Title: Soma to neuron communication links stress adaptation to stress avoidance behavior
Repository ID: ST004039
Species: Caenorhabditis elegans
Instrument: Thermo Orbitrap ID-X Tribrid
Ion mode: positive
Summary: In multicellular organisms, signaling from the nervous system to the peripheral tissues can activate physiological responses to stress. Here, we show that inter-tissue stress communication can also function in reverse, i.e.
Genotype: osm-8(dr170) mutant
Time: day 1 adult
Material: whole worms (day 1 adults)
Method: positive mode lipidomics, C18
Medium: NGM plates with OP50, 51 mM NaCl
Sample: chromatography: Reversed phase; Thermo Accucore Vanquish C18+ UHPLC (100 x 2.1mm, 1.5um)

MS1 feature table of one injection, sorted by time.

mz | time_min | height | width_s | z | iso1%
1490.1121 | 15.31 | 4.0e5 | 6 | 1 | 85
754.6180 | 15.31 | 2.3e5 | 9 | 1 | 31
555.4801 | 15.31 | 1.4e5 | 6 | - | -
1462.1185 | 15.31 | 1.4e5 | 9 | 1 | 119
810.5975 | 15.33 | 7.9e5 | 9 | 1 | 49
702.5429 | 15.33 | 4.6e5 | 9 | 1 | 44
754.5356 | 15.33 | 2.4e5 | 9 | 1 | 57
774.5643 | 15.33 | 1.6e5 | 9 | - | -
850.6312 | 15.36 | 3.8e5 | 8 | 1 | 62
796.6204 | 15.36 | 1.1e5 | 6 | - | -
672.5560 | 15.38 | 1.6e5 | 9 | - | -
646.5403 | 15.41 | 5.2e5 | 8 | 1 | 46
717.5902 | 15.41 | 3.7e5 | 9 | 1 | 43
726.5403 | 15.41 | 2.6e5 | 8 | - | -
446.2747 | 15.41 | 2.3e5 | 304 | - | -
272.1856 | 15.41 | 1.0e5 | 187 | - | -
802.5950 | 15.43 | 9.8e4 | 17 | - | -
750.5400 | 15.46 | 7.4e5 | 8 | 1 | 43
1456.1099 | 15.46 | 4.9e5 | 8 | 1 | 99
770.5689 | 15.46 | 3.4e5 | 9 | 1 | 51
815.6628 | 15.46 | 2.2e5 | 8 | 1 | 52
364.1966 | 15.46 | 1.4e5 | 67 | - | -
391.2521 | 15.46 | 1.1e5 | 193 | - | -
829.6781 | 15.46 | 1.1e5 | 6 | - | -
1486.1209 | 15.46 | 1.0e5 | 6 | - | -
720.5535 | 15.48 | 6.3e5 | 9 | 1 | 37
622.5402 | 15.48 | 5.5e5 | 8 | 1 | 38
352.2329 | 15.48 | 2.9e5 | 35 | - | -
462.2695 | 15.48 | 2.0e5 | 238 | - | -
650.5717 | 15.48 | 1.4e5 | 9 | - | -
627.4956 | 15.48 | 1.1e5 | 8 | - | -
364.2329 | 15.51 | 5.0e5 | 254 | - | -
320.2067 | 15.51 | 2.5e5 | 224 | - | -
316.2117 | 15.51 | 2.5e5 | 338 | - | -
434.2383 | 15.51 | 1.8e5 | 260 | - | -
424.2540 | 15.51 | 1.5e5 | 32 | - | -
336.2380 | 15.51 | 1.2e5 | 219 | - | -
377.2363 | 15.51 | 9.6e4 | 145 | - | -
716.5587 | 15.56 | 3.6e5 | 9 | 1 | 48
758.6864 | 15.56 | 2.8e5 | 8 | 1 | 56
730.6553 | 15.56 | 2.6e5 | 6 | - | -
786.6369 | 15.56 | 1.4e5 | 8 | - | -
584.5247 | 15.56 | 1.1e5 | 9 | - | -
784.5847 | 15.58 | 6.0e5 | 9 | 1 | 47
686.5717 | 15.58 | 1.7e5 | 8 | - | -
840.6474 | 15.58 | 1.4e5 | 8 | 1 | 63
838.6329 | 15.58 | 1.4e5 | 6 | - | -
538.3221 | 15.58 | 9.7e4 | 64 | - | -
747.6008 | 15.61 | 8.5e5 | 11 | 1 | 47
760.6211 | 15.61 | 5.3e5 | 11 | 1 | 58
836.6133 | 15.61 | 2.3e5 | 14 | - | -
766.5741 | 15.61 | 2.2e5 | 8 | 1 | 52
796.5848 | 15.64 | 6.4e5 | 6 | 1 | 45
726.5406 | 15.64 | 1.2e5 | 6 | - | -
756.5888 | 15.66 | 3.8e5 | 15 | 1 | 49
768.5899 | 15.66 | 3.3e5 | 11 | 1 | 45
610.5403 | 15.66 | 2.2e5 | 11 | 1 | 44
660.5561 | 15.69 | 5.1e5 | 9 | 1 | 44
665.5115 | 15.69 | 1.3e5 | 6 | - | -
688.5875 | 15.69 | 1.3e5 | 6 | - | -
426.2696 | 15.69 | 1.3e5 | 37 | - | -
308.2067 | 15.69 | 1.1e5 | 140 | - | -
677.5112 | 15.71 | 4.9e5 | 8 | 1 | 48
700.5873 | 15.71 | 4.8e5 | 8 | 1 | 51
969.7110 | 15.71 | 3.9e5 | 8 | 1 | 74
798.6366 | 15.71 | 2.7e5 | 11 | 1 | 53
852.6472 | 15.71 | 2.0e5 | 8 | 1 | 63
339.1412 | 15.71 | 1.1e5 | 68 | - | -
752.5555 | 15.74 | 1.0e6 | 8 | 1 | 53
276.1804 | 15.74 | 1.1e5 | 169 | - | -
271.1903 | 15.74 | 9.7e4 | 94 | - | -
477.2799 | 15.74 | 9.7e4 | 204 | - | -
1460.1414 | 15.76 | 1.0e6 | 6 | 1 | 93
761.6525 | 15.76 | 3.7e5 | 11 | 1 | 50
494.4930 | 15.76 | 3.1e5 | 8 | - | -
817.6785 | 15.76 | 2.9e5 | 8 | 1 | 42
360.2016 | 15.76 | 1.9e5 | 231 | - | -
697.3651 | 15.76 | 1.7e5 | 6 | - | -
322.1859 | 15.76 | 1.7e5 | 228 | - | -
430.2433 | 15.76 | 1.1e5 | 262 | - | -
382.2434 | 15.76 | 1.1e5 | 235 | - | -
292.1754 | 15.76 | 1.1e5 | 262 | - | -
1476.1360 | 15.79 | 1.0e6 | 6 | 1 | 79
596.5611 | 15.79 | 4.9e5 | 9 | 1 | 38
808.5846 | 15.79 | 4.7e5 | 8 | 1 | 57
720.5536 | 15.79 | 3.7e5 | 8 | 1 | 46
336.2016 | 15.79 | 2.8e5 | 270 | - | -
476.2852 | 15.79 | 2.2e5 | 183 | - | -
578.5503 | 15.79 | 2.1e5 | 9 | 1 | 43
345.1907 | 15.79 | 1.0e5 | 207 | - | -
768.5508 | 15.81 | 4.6e5 | 9 | 1 | 60
1492.1304 | 15.81 | 4.3e5 | 6 | 1 | 95
1446.1256 | 15.81 | 2.3e5 | 6 | 1 | 89
791.6271 | 15.81 | 1.4e5 | 11 | - | -
623.5242 | 15.81 | 1.3e5 | 6 | - | -
421.2624 | 15.81 | 1.1e5 | 201 | - | -
1463.1227 | 15.84 | 3.5e5 | 6 | 1 | 41
738.5404 | 15.84 | 2.7e5 | 9 | 1 | 58
686.5927 | 15.84 | 1.6e5 | 9 | - | -
663.5168 | 15.84 | 1.4e5 | 11 | - | -
798.5982 | 15.84 | 1.1e5 | 8 | - | -
641.5351 | 15.84 | 1.1e5 | 11 | - | -
834.6730 | 15.84 | 9.9e4 | 8 | - | -
658.5615 | 15.86 | 2.4e5 | 11 | 1 | 46
776.5557 | 15.86 | 2.0e5 | 6 | - | -
791.6635 | 15.89 | 3.7e5 | 11 | 1 | 50
784.5847 | 15.89 | 3.3e5 | 9 | - | -
844.6895 | 15.89 | 2.1e5 | 6 | - | -
760.6209 | 15.91 | 4.4e5 | 8 | 1 | 40
648.5561 | 15.91 | 1.7e5 | 20 | - | -
901.7371 | 15.91 | 1.1e5 | 6 | - | -
1489.2033 | 15.91 | 1.1e5 | 6 | 1 | 80
628.5873 | 15.94 | 6.9e5 | 8 | 1 | 39
828.6471 | 15.97 | 2.3e5 | 17 | - | -
804.6112 | 15.97 | 1.1e5 | 6 | - | -
742.6555 | 15.99 | 7.6e5 | 8 | 1 | 56
766.5734 | 15.99 | 3.9e5 | 8 | 1 | 57
664.5873 | 15.99 | 2.2e5 | 8 | - | -
641.5113 | 15.99 | 1.9e5 | 8 | - | -
421.2544 | 15.99 | 1.4e5 | 247 | - | -
437.3454 | 16.02 | 5.0e5 | 140 | - | -
796.5851 | 16.02 | 2.9e5 | 8 | 1 | 54
835.6896 | 16.04 | 5.5e5 | 9 | - | -
511.5083 | 16.04 | 5.2e5 | 8 | - | -
556.5664 | 16.04 | 2.2e5 | 8 | - | -
267.1591 | 16.04 | 1.9e5 | 358 | - | -
598.5403 | 16.07 | 1.6e5 | 9 | - | -
808.6268 | 16.09 | 1.0e6 | 11 | 1 | 49
831.7030 | 16.09 | 6.4e5 | 9 | 1 | 49
304.1754 | 16.09 | 2.1e5 | 259 | - | -
691.5845 | 16.12 | 7.4e5 | 6 | 1 | 50
772.6205 | 16.12 | 6.9e5 | 9 | 1 | 45
776.6156 | 16.12 | 5.9e5 | 8 | 1 | 50
756.7072 | 16.12 | 4.3e5 | 6 | 1 | 58
712.6448 | 16.12 | 3.9e5 | 8 | - | -
825.6448 | 16.12 | 2.5e5 | 14 | 1 | 54
1436.1373 | 16.12 | 1.2e5 | 6 | - | -
352.1965 | 16.12 | 1.1e5 | 352 | - | -
864.6473 | 16.14 | 4.0e5 | 8 | 1 | 65
1170.6761 | 16.14 | 3.1e5 | 9 | 1 | 85
1142.6448 | 16.14 | 2.8e5 | 9 | 1 | 83
1434.1245 | 16.14 | 1.9e5 | 6 | - | -
800.6157 | 16.14 | 1.6e5 | 12 | - | -
1183.6714 | 16.14 | 1.5e5 | 8 | 1 | 93
738.5403 | 16.17 | 3.0e5 | 8 | - | -
1213.7252 | 16.17 | 1.0e5 | 8 | - | -
649.5596 | 16.19 | 9.9e4 | 27 | - | -
686.5716 | 16.22 | 2.5e5 | 8 | 1 | 58
784.5850 | 16.22 | 2.3e5 | 6 | - | -
615.4966 | 16.22 | 2.2e5 | 8 | - | -
840.6481 | 16.22 | 1.8e5 | 9 | 1 | 52
701.5826 | 16.22 | 1.3e5 | 6 | - | -
794.5662 | 16.27 | 2.3e5 | 9 | 1 | 49
951.7008 | 16.27 | 1.3e5 | 8 | - | -
818.6709 | 16.30 | 6.1e5 | 8 | 1 | 49
704.5587 | 16.30 | 5.7e5 | 8 | 1 | 50
669.6026 | 16.30 | 5.5e5 | 8 | - | -
715.6638 | 16.30 | 5.1e5 | 8 | - | -
686.6290 | 16.30 | 4.4e5 | 8 | - | -
800.6523 | 16.30 | 2.2e5 | 8 | 1 | 42
857.6704 | 16.30 | 1.7e5 | 8 | - | -
768.5905 | 16.30 | 1.6e5 | 6 | - | -
383.1676 | 16.30 | 1.1e5 | 146 | - | -
816.6106 | 16.30 | 9.9e4 | 8 | - | -
633.6156 | 16.35 | 1.0e6 | 6 | 1 | 39
766.5715 | 16.35 | 9.5e5 | 8 | 1 | 48
1488.1727 | 16.35 | 9.1e5 | 6 | 1 | 95
1198.0896 | 16.35 | 6.2e5 | 6 | 1 | 75
604.5780 | 16.35 | 4.0e5 | 6 | - | -
299.2577 | 16.35 | 4.0e5 | 6 | - | -
588.5578 | 16.35 | 2.9e5 | 6 | - | -
831.6940 | 16.35 | 2.6e5 | 8 | - | -
346.3329 | 16.35 | 2.2e5 | 6 | - | -
570.5460 | 16.35 | 2.1e5 | 8 | - | -
790.6317 | 16.35 | 1.6e5 | 11 | 1 | 50
788.5794 | 16.35 | 1.3e5 | 8 | - | -
850.6287 | 16.35 | 1.1e5 | 9 | - | -
845.7108 | 16.35 | 9.7e4 | 6 | - | -
1462.1572 | 16.37 | 7.8e5 | 8 | 1 | 99
662.5718 | 16.37 | 5.8e5 | 9 | 1 | 47
674.5715 | 16.37 | 4.6e5 | 8 | 1 | 53
810.6002 | 16.37 | 2.4e5 | 6 | 1 | 66
860.6845 | 16.37 | 2.1e5 | 6 | - | -
796.6188 | 16.37 | 1.9e5 | 6 | - | -
761.6158 | 16.37 | 1.7e5 | 8 | 1 | 55
295.1903 | 16.37 | 1.4e5 | 315 | - | -
1436.1411 | 16.40 | 4.7e5 | 9 | 1 | 92
824.6133 | 16.40 | 3.0e5 | 8 | 1 | 47
358.2951 | 16.40 | 1.1e5 | 126 | - | -
740.5561 | 16.42 | 7.2e5 | 8 | - | -
787.6680 | 16.42 | 3.8e5 | 9 | - | -
983.7266 | 16.45 | 1.7e5 | 8 | - | -
822.6003 | 16.50 | 6.1e5 | 6 | - | -
770.6513 | 16.50 | 2.3e5 | 8 | 1 | 63
648.5562 | 16.50 | 1.0e5 | 8 | - | -
784.7023 | 16.52 | 5.1e5 | 6 | - | -
632.5587 | 16.52 | 5.0e5 | 11 | 1 | 37
726.6239 | 16.52 | 3.8e5 | 6 | 1 | 42
683.5817 | 16.52 | 3.5e5 | 6 | 1 | 46
511.5084 | 16.52 | 3.0e5 | 6 | - | -
